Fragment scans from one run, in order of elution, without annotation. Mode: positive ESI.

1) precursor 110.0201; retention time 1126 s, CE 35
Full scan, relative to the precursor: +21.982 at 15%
top: 108.1105 | high: 102.9259, 67.0646

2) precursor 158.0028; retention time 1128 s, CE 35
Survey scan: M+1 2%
top: 117.0259 | high: 107.1171

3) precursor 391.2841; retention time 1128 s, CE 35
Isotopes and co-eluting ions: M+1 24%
top: 149.0887 | high: 278.9372 | mid: 259.9549, 167.0987 | low: 260.7123

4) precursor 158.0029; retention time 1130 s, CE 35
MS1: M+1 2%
top: 117.0246 | high: 107.0451

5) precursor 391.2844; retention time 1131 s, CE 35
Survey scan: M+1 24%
top: 149.0944 | high: 278.9062, 167.0848 | mid: 260.0942 | low: 372.8599, 260.8401, 258.9952

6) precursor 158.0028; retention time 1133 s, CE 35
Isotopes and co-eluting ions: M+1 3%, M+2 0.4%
top: 117.0469 | high: 107.0293

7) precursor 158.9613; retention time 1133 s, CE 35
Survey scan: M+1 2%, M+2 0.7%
top: 97.0343 | high: 117.0516 | mid: 129.0749, 118.1370, 115.0433, 107.1243, 77.1056 | low: 101.1035

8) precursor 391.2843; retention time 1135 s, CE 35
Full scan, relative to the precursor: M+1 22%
top: 149.0420 | high: 278.8537, 167.1135 | low: 260.7154, 259.9573

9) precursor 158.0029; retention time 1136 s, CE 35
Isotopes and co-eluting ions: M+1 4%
top: 117.0343 | high: 107.0445

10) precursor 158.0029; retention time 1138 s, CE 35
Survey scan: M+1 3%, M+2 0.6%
top: 117.0472 | high: 107.0089

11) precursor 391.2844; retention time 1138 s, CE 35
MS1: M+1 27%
top: 149.0416 | high: 279.0963, 167.0941 | low: 373.1218

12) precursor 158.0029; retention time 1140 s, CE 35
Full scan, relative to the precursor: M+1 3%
top: 117.0435 | high: 107.0212

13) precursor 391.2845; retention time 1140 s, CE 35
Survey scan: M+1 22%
top: 149.1230 | high: 278.9175, 167.1045

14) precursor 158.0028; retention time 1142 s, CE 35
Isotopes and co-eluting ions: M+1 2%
top: 117.0119 | high: 107.0485

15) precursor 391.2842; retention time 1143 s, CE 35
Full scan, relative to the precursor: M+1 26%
top: 149.0593 | high: 278.9529, 167.0281 | mid: 259.8571 | low: 373.0637, 278.3009

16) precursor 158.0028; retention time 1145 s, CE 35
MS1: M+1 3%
top: 117.0747 | high: 107.0382

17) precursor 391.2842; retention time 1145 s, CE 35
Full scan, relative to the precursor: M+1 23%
top: 149.0453 | high: 279.0440, 167.1176 | low: 373.1805, 260.8365, 260.2019

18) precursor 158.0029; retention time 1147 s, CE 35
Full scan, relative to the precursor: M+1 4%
top: 117.0154 | high: 107.0597

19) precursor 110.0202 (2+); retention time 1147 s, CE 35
top: 89.6238 | high: 98.3742

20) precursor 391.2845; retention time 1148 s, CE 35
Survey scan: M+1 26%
top: 149.0877 | high: 279.0528, 167.0540 | low: 278.3359

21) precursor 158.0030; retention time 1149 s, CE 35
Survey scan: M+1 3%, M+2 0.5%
top: 117.0392 | high: 107.0737

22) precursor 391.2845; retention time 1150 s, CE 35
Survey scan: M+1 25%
top: 149.0475 | high: 278.8562, 167.1088 | low: 372.9601

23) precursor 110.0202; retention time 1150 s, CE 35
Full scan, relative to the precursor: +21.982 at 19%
top: 89.7088 | high: 98.3894

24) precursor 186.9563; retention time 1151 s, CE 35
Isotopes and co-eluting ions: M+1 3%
top: 145.9775 | high: 143.0369, 125.0731, 114.9900 | mid: 163.9986, 128.9953, 97.0629 | low: 169.0852, 146.9977, 142.1579

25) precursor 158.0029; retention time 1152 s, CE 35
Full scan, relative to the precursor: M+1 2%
top: 117.0535 | high: 107.0668

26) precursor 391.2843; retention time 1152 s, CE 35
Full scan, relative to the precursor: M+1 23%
top: 149.0725 | high: 279.0905, 167.0587 | mid: 260.7239 | low: 259.7659

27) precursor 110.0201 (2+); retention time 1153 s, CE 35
top: 89.7421 | high: 98.3991

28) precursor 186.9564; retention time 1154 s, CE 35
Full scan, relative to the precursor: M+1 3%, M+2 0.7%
top: 145.9612 | high: 125.1011, 115.0170 | mid: 163.9313, 142.9911, 129.0018, 97.0730 | low: 169.1133, 147.0885, 142.1544

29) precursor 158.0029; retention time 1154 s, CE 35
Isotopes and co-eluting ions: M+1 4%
top: 117.0163 | high: 107.0656

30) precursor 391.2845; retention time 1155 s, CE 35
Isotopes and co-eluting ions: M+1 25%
top: 149.0313 | high: 278.9682, 167.0988 | mid: 259.9847 | low: 278.3419, 260.7223

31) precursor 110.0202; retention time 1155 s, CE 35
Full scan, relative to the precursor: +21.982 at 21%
top: 105.1142 | high: 108.1051 | mid: 80.9228

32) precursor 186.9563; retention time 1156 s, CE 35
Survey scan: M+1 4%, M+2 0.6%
top: 145.9821 | high: 125.0069, 115.0338 | mid: 163.9098, 143.0252, 129.0088, 97.0659 | low: 169.0923, 146.9658, 142.1355

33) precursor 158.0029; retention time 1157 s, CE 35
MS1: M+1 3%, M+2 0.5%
top: 117.0255 | high: 107.0012

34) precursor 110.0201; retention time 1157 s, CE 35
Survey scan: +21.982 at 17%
top: 106.9124, 100.0634 | high: 68.0823

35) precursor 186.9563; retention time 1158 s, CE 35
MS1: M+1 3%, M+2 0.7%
top: 145.9891 | high: 124.9915, 115.0155 | mid: 163.8270, 143.0167, 128.9844, 97.0616 | low: 169.1572, 146.9625

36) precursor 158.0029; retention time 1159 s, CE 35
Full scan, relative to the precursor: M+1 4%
top: 117.0340 | high: 107.0646

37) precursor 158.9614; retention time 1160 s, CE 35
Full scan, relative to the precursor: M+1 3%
top: 97.0737 | mid: 129.1157, 118.0201, 117.0871, 115.1524, 107.0387 | low: 100.9908

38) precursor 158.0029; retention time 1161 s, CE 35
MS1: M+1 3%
top: 117.0438 | high: 107.0340

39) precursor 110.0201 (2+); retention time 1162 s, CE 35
top: 89.7589 | mid: 98.4584

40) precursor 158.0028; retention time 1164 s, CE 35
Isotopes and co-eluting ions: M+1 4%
top: 117.0015 | high: 107.0058

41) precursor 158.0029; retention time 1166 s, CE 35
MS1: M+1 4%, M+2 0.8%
top: 117.0538 | high: 107.0597

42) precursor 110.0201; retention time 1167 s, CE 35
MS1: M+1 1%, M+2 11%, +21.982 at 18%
top: 108.0213, 105.0928, 67.0338

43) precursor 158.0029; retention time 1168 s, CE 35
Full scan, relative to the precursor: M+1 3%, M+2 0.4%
top: 117.0451 | high: 107.0428

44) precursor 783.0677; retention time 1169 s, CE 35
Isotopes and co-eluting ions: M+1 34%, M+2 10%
top: 303.0121 | high: 337.0755, 277.0429 | mid: 463.1106, 429.0328, 319.0943, 275.1623, 259.0916 | low: 765.0176, 481.1422, 445.0147, 331.0574, 329.0556, 285.1467

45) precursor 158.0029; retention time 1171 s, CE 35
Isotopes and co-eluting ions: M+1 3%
top: 117.0572 | high: 107.0901

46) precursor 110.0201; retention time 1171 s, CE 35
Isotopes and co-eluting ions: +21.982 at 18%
top: 108.1106, 82.1082, 66.0797 | high: 106.8779, 86.0218

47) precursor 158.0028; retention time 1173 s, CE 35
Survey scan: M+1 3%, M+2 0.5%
top: 117.0374 | high: 107.0248

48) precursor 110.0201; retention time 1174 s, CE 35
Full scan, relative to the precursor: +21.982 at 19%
top: 89.7340 | high: 98.4441

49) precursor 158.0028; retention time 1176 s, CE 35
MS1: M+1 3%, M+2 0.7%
top: 117.0453 | high: 107.0447

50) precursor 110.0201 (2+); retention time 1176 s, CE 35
top: 89.7491 | mid: 98.4312

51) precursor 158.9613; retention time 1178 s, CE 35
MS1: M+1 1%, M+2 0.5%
top: 97.0663 | high: 117.0082, 114.9658 | mid: 128.9890, 117.9862, 107.0981 | low: 100.9896

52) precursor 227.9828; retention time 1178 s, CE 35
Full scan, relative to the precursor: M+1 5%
top: 186.9489

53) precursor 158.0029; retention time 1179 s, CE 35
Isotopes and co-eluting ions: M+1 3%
top: 116.9865 | high: 107.0518

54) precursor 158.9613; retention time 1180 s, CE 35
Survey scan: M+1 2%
top: 97.0400 | high: 117.0194 | mid: 128.9775, 118.0256, 114.9574, 107.0213 | low: 100.9695

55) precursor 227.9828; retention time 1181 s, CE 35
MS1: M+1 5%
top: 187.0199 | low: 209.2073

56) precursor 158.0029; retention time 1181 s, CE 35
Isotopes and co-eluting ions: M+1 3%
top: 117.0134 | high: 107.0716

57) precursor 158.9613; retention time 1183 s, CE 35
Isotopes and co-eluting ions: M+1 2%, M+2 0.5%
top: 97.0119 | high: 117.0095 | mid: 129.0145, 118.1221, 107.0815 | low: 101.0461

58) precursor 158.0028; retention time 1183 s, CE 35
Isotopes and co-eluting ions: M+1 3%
top: 117.0360 | high: 107.0701

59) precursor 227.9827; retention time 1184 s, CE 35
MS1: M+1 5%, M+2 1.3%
top: 186.9475 | low: 209.1583

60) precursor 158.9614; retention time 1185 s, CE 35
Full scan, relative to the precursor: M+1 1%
top: 97.0444 | mid: 128.9855, 118.1274, 117.0763, 115.0287, 107.0823

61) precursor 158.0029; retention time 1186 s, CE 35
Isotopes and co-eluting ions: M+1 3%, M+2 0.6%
top: 117.0226 | high: 107.0758

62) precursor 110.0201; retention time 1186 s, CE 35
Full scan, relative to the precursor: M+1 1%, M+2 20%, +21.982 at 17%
top: 89.7452 | high: 98.4488

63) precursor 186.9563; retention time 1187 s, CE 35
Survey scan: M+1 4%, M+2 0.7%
top: 145.9778 | high: 125.0025, 115.0398 | mid: 163.9810, 143.0052, 129.0069, 97.0259 | low: 147.0193

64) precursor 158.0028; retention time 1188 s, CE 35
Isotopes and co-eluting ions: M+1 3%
top: 117.0075 | high: 107.0560

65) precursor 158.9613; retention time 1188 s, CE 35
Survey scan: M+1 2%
top: 97.0107 | mid: 129.0748, 118.1213, 116.9783, 115.0882, 107.0453, 77.1116 | low: 101.0229

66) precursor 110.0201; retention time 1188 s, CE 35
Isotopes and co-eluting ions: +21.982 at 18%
top: 89.6117 | high: 98.5083 | low: 97.8763

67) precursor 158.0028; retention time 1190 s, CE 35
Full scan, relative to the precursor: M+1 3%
top: 117.0492 | high: 107.0176

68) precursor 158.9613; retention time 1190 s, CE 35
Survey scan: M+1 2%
top: 97.0679 | high: 117.0737 | mid: 129.0528, 118.0294, 114.9935, 107.0455 | low: 140.9933, 100.9552

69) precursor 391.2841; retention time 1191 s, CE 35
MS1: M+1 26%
top: 149.0069 | high: 279.0003, 167.1119 | mid: 260.8417, 259.9061 | low: 278.3128

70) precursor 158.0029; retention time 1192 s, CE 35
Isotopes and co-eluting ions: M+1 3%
top: 117.0301 | high: 107.0607

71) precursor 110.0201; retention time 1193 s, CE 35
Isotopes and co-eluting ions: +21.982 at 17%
top: 89.6129 | high: 98.4538

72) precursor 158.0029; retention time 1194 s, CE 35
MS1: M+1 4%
top: 117.0675 | high: 107.0790

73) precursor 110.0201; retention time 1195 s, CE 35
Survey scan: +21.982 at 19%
top: 108.1139, 105.1030 | mid: 53.0441

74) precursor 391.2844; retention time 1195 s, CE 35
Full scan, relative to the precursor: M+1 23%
top: 149.0756 | high: 278.9894, 167.0732 | low: 373.1547, 261.0861

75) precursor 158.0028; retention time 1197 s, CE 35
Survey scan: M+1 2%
top: 117.0519 | high: 107.0546

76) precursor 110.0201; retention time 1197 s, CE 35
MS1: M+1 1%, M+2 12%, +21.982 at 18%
top: 89.7760 | high: 98.4376

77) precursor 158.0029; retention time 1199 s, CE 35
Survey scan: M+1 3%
top: 117.0400 | high: 107.0450

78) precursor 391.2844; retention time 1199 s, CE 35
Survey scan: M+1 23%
top: 149.0567 | high: 278.9335, 166.9948 | low: 373.1316

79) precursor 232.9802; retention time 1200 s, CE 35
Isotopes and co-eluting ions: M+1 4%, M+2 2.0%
top: 191.8947 | mid: 217.9788, 209.8922 | low: 209.2417, 194.9927, 177.0674, 174.1529

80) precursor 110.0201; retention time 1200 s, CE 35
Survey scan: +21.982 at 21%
top: 108.0498, 105.0305 | high: 106.1279

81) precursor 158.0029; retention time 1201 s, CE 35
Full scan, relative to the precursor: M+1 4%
top: 117.0501 | high: 107.0544

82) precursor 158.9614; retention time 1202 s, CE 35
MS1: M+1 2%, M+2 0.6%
top: 97.0632 | high: 117.0691, 114.9301 | mid: 129.0087, 118.1172, 107.0403 | low: 141.1048, 101.0476

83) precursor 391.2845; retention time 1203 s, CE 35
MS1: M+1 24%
top: 149.0527 | high: 279.0484, 167.0348

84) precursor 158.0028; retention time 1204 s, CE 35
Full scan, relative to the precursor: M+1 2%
top: 117.0396 | high: 107.0665

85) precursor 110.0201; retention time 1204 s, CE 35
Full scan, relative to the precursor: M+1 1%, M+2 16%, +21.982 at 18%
top: 82.0508 | high: 104.9500, 75.9344

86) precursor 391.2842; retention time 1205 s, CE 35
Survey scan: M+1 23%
top: 149.0992 | high: 278.9155, 167.1616 | mid: 278.2873, 260.0158 | low: 372.9361, 349.8166

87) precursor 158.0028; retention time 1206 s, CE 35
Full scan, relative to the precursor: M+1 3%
top: 117.0341 | high: 107.0505

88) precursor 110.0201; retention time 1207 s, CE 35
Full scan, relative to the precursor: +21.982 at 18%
top: 89.6953 | high: 98.3916

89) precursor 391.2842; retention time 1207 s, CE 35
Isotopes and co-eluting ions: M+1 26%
top: 149.0907 | high: 278.9657, 167.0219 | low: 372.9749

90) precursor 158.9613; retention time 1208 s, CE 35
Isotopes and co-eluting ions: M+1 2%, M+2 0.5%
top: 97.0344 | high: 117.0055, 114.9979 | mid: 129.0025, 118.0755, 107.0514 | low: 101.0556

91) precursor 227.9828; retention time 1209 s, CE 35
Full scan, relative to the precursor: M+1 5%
top: 186.9557 | low: 209.1898

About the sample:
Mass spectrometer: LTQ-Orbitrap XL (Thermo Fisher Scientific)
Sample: blank injection
Study: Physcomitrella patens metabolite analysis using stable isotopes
